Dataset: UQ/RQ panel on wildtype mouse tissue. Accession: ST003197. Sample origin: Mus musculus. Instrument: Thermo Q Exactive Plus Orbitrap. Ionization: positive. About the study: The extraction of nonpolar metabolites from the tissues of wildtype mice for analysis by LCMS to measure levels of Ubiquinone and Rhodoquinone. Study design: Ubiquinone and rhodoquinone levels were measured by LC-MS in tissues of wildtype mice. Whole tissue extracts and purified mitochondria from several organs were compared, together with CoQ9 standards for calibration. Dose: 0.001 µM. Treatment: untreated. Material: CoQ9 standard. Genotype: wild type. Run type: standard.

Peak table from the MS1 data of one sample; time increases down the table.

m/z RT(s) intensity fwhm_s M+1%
625.4 261 3.2e4 5 26
632.6 261 2.9e4 13 -
801.6 261 2.1e4 35 -
755.6 261 2.1e4 13 -
699.6 261 2.1e4 25 -
764.6 261 1.0e4 4 -
988.7 261 1.0e4 17 -
849.6 261 1.0e4 15 -
696.5 261 6.8e4 2 42
724.5 261 6.7e4 2 47
614.6 261 5.6e4 16 -
644.5 261 3.3e4 4 -
655.5 261 2.8e4 31 -
797.2 261 2.0e4 2 76
738.6 261 1.9e4 4 -
821.6 261 1.4e4 5 -
873.6 261 1.3e4 16 -
604.4 262 4.4e4 4 -
771.6 262 3.0e4 18 -
687.6 262 1.7e4 5 -
640.6 262 1.3e4 10 -
609.6 262 1.2e4 5 -
836.1 263 5.9e4 7 30
638.6 263 2.4e4 8 42
636.6 263 1.9e4 10 -
751.1 263 1.6e4 10 -
624.5 263 1.4e4 3 -
637.6 263 1.3e4 25 -
711.5 263 1.0e4 10 -
835.6 263 6.8e4 7 67
824.6 263 3.7e4 14 80
750.5 263 2.7e4 3 -
774.6 263 2.7e4 6 -
743.6 263 2.0e4 4 -
792.7 263 1.7e4 10 -
662.5 263 1.3e4 2 -
612.2 263 1.2e4 3 -
692.6 263 9.6e3 6 -
864.6 264 5.8e4 7 -
865.2 264 4.4e4 6 28
852.7 264 2.4e4 10 78
629.5 264 2.2e4 4 -
698.5 264 2.1e4 6 -
766.7 264 2.1e4 10 -
608.6 264 2.0e4 4 -
609.6 264 1.4e4 2 -
848.6 264 1.3e4 20 -
677.0 264 1.1e4 7 -
733.5 264 3.2e4 4 -
894.2 264 2.9e4 6 -
755.6 264 2.8e4 3 69
815.6 264 2.4e4 18 -
757.6 264 2.3e4 5 -
741.6 264 2.0e4 11 -
810.7 264 1.9e4 4 -
764.7 264 1.7e4 5 -
682.6 264 1.4e4 26 -
739.6 264 9.5e3 7 -
659.5 265 4.5e4 13 -
613.6 265 3.2e4 4 -
604.5 265 2.7e4 10 29
694.6 265 2.5e4 13 -
805.6 265 2.5e4 4 -
638.6 265 2.4e4 5 -
657.5 265 2.3e4 3 -
818.6 265 1.2e4 4 -
986.7 265 9.6e3 15 -
839.7 266 2.4e4 21 -
617.9 266 1.5e4 2 -
878.7 266 1.5e4 12 -
711.6 266 1.4e4 6 -
737.6 266 1.4e4 15 -
633.6 266 1.2e4 4 -
723.6 266 1.2e4 18 -
640.7 266 1.0e4 3 -
666.6 266 2.1e4 26 -
923.2 266 1.3e4 6 -
739.6 266 9.5e3 5 -
700.5 267 3.0e4 10 -
813.6 267 2.5e4 25 -
656.5 267 1.6e4 10 -
617.5 267 1.5e4 6 -
822.6 267 1.2e4 8 -
720.6 267 1.1e4 3 -
754.6 267 9.9e3 5 -
608.6 267 2.4e4 4 -
634.6 267 2.0e4 9 -
817.6 267 1.6e4 14 -
629.5 267 1.6e4 3 -
606.5 267 1.2e4 16 -
762.6 267 1.2e4 4 -
834.7 267 1.1e4 4 -
602.5 267 1.1e4 14 -
632.7 268 2.3e4 4 -
943.7 268 2.2e4 17 -
609.6 268 1.6e4 4 -
638.7 268 1.6e4 7 -
631.6 268 1.2e4 4 -
961.7 268 1.2e4 18 -
655.0 268 9.8e3 8 -
644.5 269 3.1e4 51 -
780.7 269 2.2e4 11 -
743.6 269 1.9e4 5 -
712.6 269 1.7e4 11 -
890.7 269 1.5e4 20 -
765.6 269 1.4e4 3 -
834.7 269 1.2e4 6 -
628.5 269 3.2e4 9 -
899.7 269 2.0e4 17 -
806.6 269 1.1e4 10 -
610.6 270 2.8e4 6 48
871.2 270 2.3e4 3 -
716.2 270 1.9e4 3 57
643.5 270 1.8e4 6 -
873.2 270 1.5e4 2 -
635.6 270 1.2e4 9 -
834.6 270 9.5e3 10 -
862.7 270 9.3e3 9 -
794.7 271 2.6e4 11 -
888.6 271 2.5e4 4 -
678.6 271 2.2e4 16 -
880.7 271 1.8e4 15 -
693.6 271 1.0e4 14 -
740.6 271 9.5e3 22 -
830.6 271 3.7e4 6 55
740.5 271 3.7e4 3 39
658.5 271 3.6e4 12 -
695.4 271 3.5e4 3 -
789.6 271 3.4e4 20 -
750.7 271 3.1e4 8 -
757.6 271 3.0e4 8 -
680.6 271 2.8e4 26 -
717.4 271 2.5e4 3 -
752.6 271 2.5e4 30 -
842.7 271 1.7e4 18 -
768.6 271 1.4e4 6 -
652.6 271 1.3e4 5 -
724.6 271 1.3e4 9 -
646.8 271 1.2e4 7 -
601.5 272 2.7e4 15 -
627.4 272 2.3e4 4 -
686.2 272 2.1e4 4 -
812.6 272 1.9e4 6 -
878.7 272 1.7e4 13 77
958.8 272 1.7e4 9 -
688.2 272 9.5e3 5 -
626.4 272 5.4e4 3 14
614.7 272 5.3e4 4 -
613.6 272 3.7e4 6 -
657.5 272 2.3e4 12 -
808.7 272 2.2e4 6 59
600.6 272 2.0e4 14 -
694.5 272 1.8e4 4 -
687.6 272 1.8e4 5 -
629.4 272 1.5e4 5 -
996.8 272 1.5e4 6 50
853.7 272 1.5e4 13 -
862.7 272 1.2e4 3 -
728.6 273 3.0e4 4 55
953.7 273 2.4e4 44 -
751.7 273 1.6e4 8 -
607.4 274 6.6e4 3 -
610.6 274 5.0e4 3 42
952.8 274 2.1e4 7 -
715.6 274 2.0e4 9 -
674.5 274 1.8e4 12 33
776.7 274 1.6e4 5 70
683.4 274 1.2e4 8 -
808.7 274 2.6e4 4 48
648.6 274 2.5e4 8 -
652.6 274 1.2e4 6 -
849.6 274 9.2e3 12 -
774.6 275 4.4e4 3 -
706.6 275 3.8e4 8 50
720.6 275 2.2e4 5 -
601.5 275 1.9e4 5 -
732.6 275 1.4e4 4 -
668.6 275 1.2e4 8 -
982.3 275 1.2e4 5 -
873.7 275 1.2e4 11 -
981.3 275 1.0e4 4 -
606.6 275 9.2e3 6 -
662.6 275 3.8e4 4 -
624.6 275 3.1e4 7 39
722.6 275 2.1e4 22 -
674.6 275 1.3e4 6 -
610.6 276 6.1e4 5 35
961.8 276 4.5e4 4 53
866.7 276 3.8e4 36 -
822.7 276 2.6e4 4 50
940.8 276 2.0e4 2 -
978.8 276 1.6e4 8 -
646.7 276 1.2e4 6 -
614.6 277 6.4e4 19 -
604.5 277 4.3e4 11 -
960.8 277 4.1e4 5 -
630.6 277 3.7e4 7 -
669.4 277 3.2e4 65 -
812.5 277 2.1e4 8 -
971.7 277 1.6e4 24 -
